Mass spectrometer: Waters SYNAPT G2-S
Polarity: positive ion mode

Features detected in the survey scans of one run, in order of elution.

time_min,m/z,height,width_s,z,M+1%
11.86,282.279,2.1e2,40,-,-
11.92,818.775,4.5e2,20,-,-
11.92,204.124,4.3e2,205,-,-
11.92,124.077,3.4e2,68,-,-
11.92,154.098,3.4e2,112,-,-
11.92,179.118,3.3e2,109,-,-
11.92,150.092,2.8e2,56,-,-
11.92,702.857,2.1e2,28,-,-
11.97,236.168,6.6e2,144,-,-
11.97,135.092,4.8e2,80,-,-
11.97,401.142,3.2e2,117,-,-
11.97,700.765,2.6e2,28,-,-
11.97,221.073,1.8e2,40,-,-
12.05,734.800,6.2e2,40,-,-
12.05,677.481,3.6e2,48,-,-
12.05,286.950,3.5e2,104,-,-
12.05,178.097,3.4e2,31,-,-
12.05,343.172,3.0e2,157,-,-
12.05,243.931,2.9e2,40,-,-
12.05,565.231,2.8e2,40,-,-
12.05,149.072,2.7e2,61,-,-
12.05,165.048,2.6e2,51,-,-
12.05,798.706,1.8e2,33,-,-
12.11,125.108,1.9e3,221,1,13
12.11,123.092,1.5e3,217,-,-
12.11,138.103,1.1e3,208,-,-
12.11,233.078,7.7e2,88,-,-
12.11,136.088,6.1e2,228,-,-
12.11,382.315,4.0e2,76,-,-
12.11,221.164,3.7e2,124,-,-
12.11,304.301,3.7e2,193,-,-
12.11,259.115,3.6e2,128,-,-
12.11,165.139,3.5e2,205,-,-
12.11,302.078,3.2e2,109,-,-
12.11,684.195,3.1e2,33,-,-
12.11,681.269,2.7e2,36,-,-
12.11,191.117,2.3e2,25,-,-
12.11,126.067,2.2e2,31,-,-
12.19,273.167,2.0e3,245,-,-
12.19,663.451,2.0e3,13,-,-
12.19,257.136,1.2e3,237,-,-
12.19,582.869,3.7e2,25,-,-
12.25,220.114,4.3e2,28,-,-
12.25,448.886,3.6e2,44,-,-
12.25,192.150,3.2e2,56,-,-
12.25,400.215,3.0e2,84,-,-
12.25,289.153,2.4e2,16,-,-
12.25,794.767,2.4e2,56,-,-
12.25,250.179,2.3e2,33,-,-
12.25,327.382,2.2e2,104,-,-
12.32,243.121,7.9e2,241,-,-
12.32,194.116,6.9e2,31,-,-
12.32,166.109,6.0e2,200,-,-
12.32,149.108,5.6e2,52,-,-
12.32,153.102,4.9e2,77,-,-
12.32,832.681,3.5e2,36,-,-
12.32,577.243,2.9e2,64,-,-
12.32,705.507,2.6e2,20,-,-
12.32,259.079,2.5e2,48,-,-
12.32,190.108,2.3e2,28,-,-
12.32,204.114,2.3e2,69,-,-
12.38,610.186,8.7e2,80,-,-
12.38,136.113,6.8e2,164,-,-
12.38,187.095,5.7e2,72,-,-
12.38,193.132,4.8e2,69,-,-
12.38,201.114,3.3e2,48,-,-
12.38,846.697,2.7e2,28,-,-
12.38,257.098,2.5e2,40,-,-
12.44,137.108,1.1e3,228,-,-
12.44,139.123,5.7e2,115,-,-
12.44,134.071,4.8e2,25,-,-
12.44,259.151,4.4e2,72,-,-
12.44,373.218,3.2e2,100,-,-
12.44,155.118,2.9e2,40,-,-
12.44,155.154,2.7e2,87,-,-
12.52,171.149,1.7e3,265,1,14
12.52,110.072,8.7e2,112,-,-
12.52,176.119,7.7e2,112,-,-
12.52,335.125,6.0e2,100,-,-
12.52,194.129,4.5e2,84,-,-
12.52,366.138,3.9e2,28,-,-
12.52,134.097,3.6e2,116,-,-
12.52,631.274,2.9e2,48,-,-
12.52,609.256,2.1e2,23,-,-
12.58,290.074,9.6e2,63,-,-
12.58,100.957,6.1e2,84,-,-
12.58,318.123,5.7e2,68,-,-
12.58,303.105,5.6e2,61,-,-
12.58,845.700,5.4e2,76,-,-
12.58,103.076,4.6e2,64,-,-
12.58,393.297,3.0e2,44,-,-
12.58,178.098,2.9e2,28,-,-
12.58,347.126,2.9e2,68,-,-
12.58,686.200,2.6e2,41,-,-
12.58,277.106,2.6e2,49,-,-
12.58,356.191,2.6e2,31,-,-
12.58,189.052,2.3e2,140,-,-
12.65,174.128,1.2e3,249,-,-
12.65,111.092,9.5e2,133,-,-
12.65,109.076,9.4e2,233,-,-
12.65,289.068,6.3e2,173,-,-
12.65,139.098,5.8e2,208,-,-
12.65,216.124,4.7e2,25,-,-
12.65,218.107,4.5e2,104,-,-
12.65,536.793,4.4e2,25,-,-
12.65,153.113,4.2e2,92,-,-
12.65,329.229,3.6e2,52,-,-
12.65,181.113,2.9e2,35,-,-
12.65,110.061,2.7e2,25,-,-
12.65,231.135,2.5e2,25,-,-
12.65,239.150,1.8e2,56,-,-
12.65,126.104,1.7e2,48,-,-
12.71,245.099,9.5e2,245,-,-
12.71,614.808,6.0e2,112,-,-
12.71,341.266,5.1e2,60,-,-
12.71,203.129,3.6e2,72,-,-
12.71,145.985,2.6e2,48,-,-
12.71,181.094,2.5e2,68,-,-
12.71,824.717,2.1e2,20,-,-
12.79,546.819,6.0e2,48,-,-
12.79,283.225,5.6e2,60,-,-
12.79,430.388,5.4e2,41,-,-
12.79,165.048,3.4e2,16,-,-
12.79,231.125,3.4e2,43,-,-
12.79,550.626,3.4e2,52,-,-
12.79,352.101,3.3e2,15,-,-
12.79,104.071,3.3e2,36,-,-
12.79,126.092,3.2e2,48,-,-
12.79,182.191,3.2e2,25,-,-
12.79,182.128,3.0e2,25,-,-
12.79,152.082,2.9e2,200,-,-
12.79,132.080,2.9e2,28,-,-
12.79,345.185,2.7e2,76,-,-
12.79,350.253,2.6e2,31,-,-
12.79,768.755,2.4e2,35,-,-
12.79,350.268,2.2e2,25,-,-
12.85,146.981,1.5e3,192,-,-
12.85,271.152,7.1e2,253,-,-
12.85,174.103,5.5e2,81,-,-
12.85,691.489,5.1e2,28,-,-
12.85,201.111,5.0e2,23,-,-
12.85,292.072,4.9e2,88,-,-
12.85,499.150,4.3e2,16,-,-
12.85,593.219,4.2e2,140,-,-
12.85,719.519,3.6e2,28,-,-
12.85,192.113,3.6e2,81,-,-
12.85,313.234,3.4e2,89,-,-
12.85,705.507,3.4e2,36,-,-
12.85,156.081,3.2e2,53,-,-
12.85,127.087,3.2e2,59,-,-
12.91,377.120,1.1e3,132,-,-
12.91,150.103,1.1e3,168,-,-
12.91,195.124,5.0e2,56,-,-
12.91,163.087,4.6e2,44,-,-
12.91,181.134,3.0e2,33,-,-
12.91,206.129,2.8e2,41,-,-
12.98,122.097,1.1e3,204,-,-
12.98,467.204,1.0e3,20,-,-
12.98,164.118,7.9e2,192,-,-
12.98,100.958,5.7e2,20,-,-
12.98,139.087,4.9e2,132,-,-
12.98,147.092,4.9e2,40,-,-
12.98,227.126,4.1e2,28,-,-
13.04,779.147,1.1e3,20,-,-
13.04,133.076,4.2e2,23,-,-
13.04,342.856,3.7e2,48,-,-
13.12,705.129,2.3e3,16,-,-
13.12,706.132,1.7e3,16,-,-
13.12,707.128,1.3e3,16,-,-
13.12,164.128,9.1e2,20,-,-
13.12,187.144,8.1e2,28,-,-
13.12,280.097,5.2e2,112,-,-
13.12,178.122,5.0e2,104,-,-
13.12,134.072,4.8e2,48,-,-
13.12,167.081,3.9e2,63,-,-
13.12,164.143,3.5e2,33,-,-
13.12,164.082,3.1e2,40,-,-
13.12,176.081,2.5e2,23,-,-
13.12,174.083,2.1e2,28,-,-
13.18,102.128,3.2e3,17,-,-
13.18,112.896,9.5e2,188,-,-
13.18,766.751,8.5e2,28,-,-
13.18,264.844,8.2e2,48,-,-
13.18,107.061,6.8e2,40,-,-
13.18,760.214,6.7e2,13,-,-
13.18,234.894,5.7e2,52,-,-
13.18,149.083,5.4e2,68,-,-
13.18,562.798,5.2e2,20,-,-
13.18,846.703,4.7e2,25,-,-
13.18,426.824,4.6e2,17,-,-
13.18,604.782,4.4e2,28,-,-
13.18,817.674,4.4e2,56,-,-
13.18,259.915,3.9e2,32,-,-
13.18,549.193,3.8e2,33,-,-
13.18,470.803,3.7e2,64,-,-
13.18,522.817,3.5e2,25,-,-
13.18,621.271,3.0e2,32,-,-
13.26,274.873,3.5e3,20,-,-
13.26,802.796,3.4e3,15,-,-
13.26,818.770,3.3e3,15,-,-
13.26,144.983,3.2e3,168,-,-
13.26,478.835,3.2e3,12,-,-
13.26,598.835,3.2e3,15,-,-
13.26,666.823,3.1e3,15,-,-
13.26,530.849,3.0e3,15,-,-
13.26,174.938,2.9e3,20,-,-
13.26,514.874,2.8e3,15,-,-
13.26,105.954,2.8e3,173,-,-
13.26,410.848,2.7e3,20,-,-
13.26,128.144,2.5e3,20,-,-
13.26,310.912,2.1e3,20,-,-
13.26,326.886,1.9e3,20,-,-
13.26,248.870,1.8e3,28,-,-
13.26,190.912,1.8e3,24,-,-
13.26,834.744,1.7e3,15,1,41
13.26,614.808,1.6e3,15,-,-
13.26,232.897,1.5e3,56,-,-
13.26,260.898,1.3e3,20,-,-
13.26,698.773,1.3e3,20,-,-
13.26,163.098,1.1e3,32,-,-
13.26,342.861,1.1e3,12,-,-
13.26,384.845,1.1e3,20,-,-
13.26,464.860,1.0e3,17,-,-
13.26,368.870,1.0e3,24,-,-
13.26,758.221,9.9e2,32,-,-
13.26,124.923,9.8e2,24,-,-
13.26,520.819,9.0e2,17,-,-
13.26,494.810,9.0e2,17,-,-
13.26,656.791,8.0e2,17,-,-
13.26,504.846,7.7e2,15,-,-
13.26,216.923,7.6e2,25,-,-
13.26,420.885,7.6e2,20,-,-
13.26,803.646,7.3e2,12,-,-
13.26,250.868,7.3e2,17,-,-
13.26,380.899,7.3e2,17,-,-
13.26,114.894,6.8e2,52,-,-
13.26,831.681,6.4e2,25,-,-
13.26,740.755,6.1e2,20,-,-
13.26,266.842,6.0e2,84,-,-
13.26,139.915,5.9e2,28,-,-
13.26,311.254,5.7e2,63,-,-
13.26,468.806,5.4e2,35,-,-
13.26,206.887,5.3e2,28,-,-
13.26,386.841,5.2e2,17,-,-
13.26,400.820,5.2e2,17,-,-
13.26,672.769,5.2e2,25,-,-
13.26,249.048,5.1e2,28,-,-
13.26,817.657,5.0e2,68,-,-
13.26,752.781,4.9e2,17,-,-
13.26,768.763,4.4e2,20,-,-
13.26,150.128,4.1e2,20,-,-
13.26,108.081,4.1e2,104,-,-
13.26,414.214,4.1e2,88,-,-
13.26,829.721,4.0e2,20,-,-
13.26,646.761,3.9e2,36,-,-
13.26,692.836,3.5e2,20,-,-
13.32,718.835,3.5e3,15,-,-
13.32,194.118,3.0e3,20,1,21
13.32,148.087,2.7e3,81,-,-
13.32,371.162,1.5e3,17,-,-
13.32,838.838,1.4e3,12,-,-
13.32,158.096,9.8e2,43,-,-
13.32,387.137,8.6e2,24,-,-
13.32,185.115,8.1e2,119,-,-
13.32,600.839,6.3e2,15,-,-
13.32,398.241,5.0e2,20,-,-
13.32,742.751,4.9e2,20,-,-
13.32,123.941,3.8e2,60,-,-
13.38,213.113,3.0e3,25,-,-
13.38,231.124,1.5e3,17,-,-
13.38,130.066,5.9e2,152,-,-
13.46,117.959,3.2e3,13,-,-
13.46,122.964,2.5e3,16,-,-
13.46,138.972,2.2e3,16,-,-
13.46,109.970,2.2e3,16,-,-
13.46,141.936,1.8e3,13,-,-
13.46,232.891,1.2e3,21,-,-
13.46,133.064,1.2e3,20,-,-
13.46,133.975,8.9e2,16,-,-
13.46,135.970,6.5e2,13,-,-
13.52,241.884,2.7e3,12,-,-
13.52,156.890,2.1e3,12,-,-
13.52,213.889,1.8e3,12,-,-
13.52,197.918,1.6e3,16,-,-
13.52,110.009,1.3e3,21,-,-
13.52,132.955,4.6e2,20,-,-
13.52,101.959,4.5e2,16,-,-
13.52,123.957,4.0e2,23,-,-
13.52,110.970,2.7e2,28,-,-
13.52,211.935,2.4e2,28,-,-
13.59,111.969,1.1e3,36,-,-
13.59,114.964,9.1e2,31,-,-
13.59,258.889,5.8e2,51,-,-
13.65,247.892,1.3e3,36,1,29
13.65,160.964,7.2e2,39,-,-
13.65,186.956,7.1e2,28,-,-
13.65,115.980,6.3e2,28,-,-
13.65,229.860,4.8e2,23,-,-
13.65,256.890,4.0e2,31,-,-
13.65,325.869,3.5e2,36,-,-
13.65,347.816,3.5e2,28,-,-
13.73,142.967,3.2e3,36,1,13
13.73,201.887,1.6e3,44,-,-
13.73,116.975,1.2e3,41,-,-
13.73,218.867,9.8e2,39,-,-
13.73,246.862,9.0e2,39,-,-
13.73,357.841,8.5e2,52,-,-
13.73,149.907,7.2e2,59,-,-
13.73,219.931,6.2e2,24,-,-
13.73,188.938,4.0e2,47,-,-
13.73,290.859,3.8e2,36,-,-
13.73,187.406,3.4e2,39,-,-
13.73,308.862,3.3e2,31,-,-
13.73,176.935,3.3e2,28,-,-
13.73,154.991,2.9e2,24,-,-
13.73,162.938,2.5e2,23,-,-
13.79,262.857,2.9e3,36,-,-
13.79,114.972,2.7e3,47,-,-
13.79,172.977,2.5e3,31,-,-
13.79,131.951,1.9e3,43,-,-
13.79,275.888,1.4e3,47,-,-
13.79,124.956,1.3e3,44,-,-
13.79,145.930,1.2e3,41,-,-
13.79,135.993,1.1e3,44,-,-
13.79,197.906,1.0e3,20,-,-
13.79,234.862,1.0e3,36,-,-
13.79,196.411,7.9e2,20,-,-
13.79,139.964,7.2e2,31,-,-
13.79,192.921,6.6e2,28,-,-
13.79,193.930,6.2e2,63,-,-
13.79,100.932,6.0e2,47,-,-
13.79,136.463,5.9e2,36,-,-
13.79,177.901,5.2e2,47,-,-
13.79,216.932,5.0e2,52,-,-
13.79,396.794,4.5e2,28,-,-
13.79,183.958,4.2e2,44,-,-
13.79,453.785,4.2e2,28,-,-
13.79,270.904,4.2e2,28,-,-
13.79,185.892,4.0e2,31,-,-
13.79,251.905,3.8e2,32,-,-
13.79,177.967,3.7e2,32,-,-
13.79,295.837,3.6e2,24,-,-
13.79,110.961,3.3e2,39,-,-
13.79,168.917,2.8e2,60,-,-
13.79,156.966,2.7e2,39,-,-
13.79,297.875,2.6e2,55,-,-
13.79,173.870,2.3e2,36,-,-
13.79,235.875,2.3e2,36,-,-
13.79,280.099,2.2e2,47,-,-
13.79,347.854,2.1e2,43,-,-
13.79,390.818,1.8e2,47,-,-
13.84,117.935,3.3e3,36,-,-
13.84,279.864,1.4e3,39,1,26
13.84,411.756,1.2e3,28,-,-
13.84,194.927,8.5e2,36,-,-
13.84,172.862,7.0e2,39,-,-
13.84,322.888,6.7e2,36,-,-
13.84,217.859,5.8e2,47,-,-
13.84,321.888,4.2e2,28,-,-
13.84,124.976,3.4e2,36,-,-
13.84,304.886,3.0e2,20,-,-
13.84,234.920,2.7e2,52,-,-
13.84,207.112,2.5e2,67,-,-
13.84,240.393,2.1e2,31,-,-
13.84,325.834,2.0e2,52,-,-
13.84,210.927,1.9e2,39,-,-
13.84,170.867,1.4e2,31,-,-
13.92,130.967,3.4e3,43,-,-
13.92,159.957,3.2e3,51,-,-
13.92,191.941,2.0e3,47,-,-
13.92,307.859,1.4e3,60,-,-
13.92,116.951,9.8e2,70,-,-
13.92,270.912,5.1e2,44,-,-
13.92,192.930,4.5e2,34,-,-
13.92,375.850,4.4e2,16,-,-
13.92,192.936,3.9e2,43,-,-
13.92,233.876,3.6e2,39,-,-
13.92,425.780,3.4e2,24,-,-
13.92,293.853,3.4e2,32,-,-
13.92,260.862,3.2e2,55,-,-
13.92,263.868,2.7e2,43,-,-
13.92,165.922,2.5e2,39,-,-
13.92,357.835,2.5e2,28,-,-
13.92,369.825,1.7e2,39,-,-
13.98,181.933,2.0e3,47,-,-
13.98,276.885,1.1e3,44,-,-
13.98,367.828,5.5e2,28,-,-
13.98,255.943,5.4e2,36,-,-
13.98,150.915,5.2e2,52,-,-
13.98,183.923,3.3e2,47,-,-
13.98,261.918,2.7e2,47,-,-
13.98,174.878,2.5e2,43,-,-
13.98,210.945,2.0e2,39,-,-
13.98,295.870,1.8e2,44,-,-
13.98,417.875,1.7e2,47,-,-
13.98,313.885,1.4e2,43,-,-
14.06,396.791,4.2e2,39,1,43
14.06,131.962,4.1e2,60,-,-
14.06,169.906,3.6e2,24,-,-
14.06,194.938,2.8e2,39,-,-
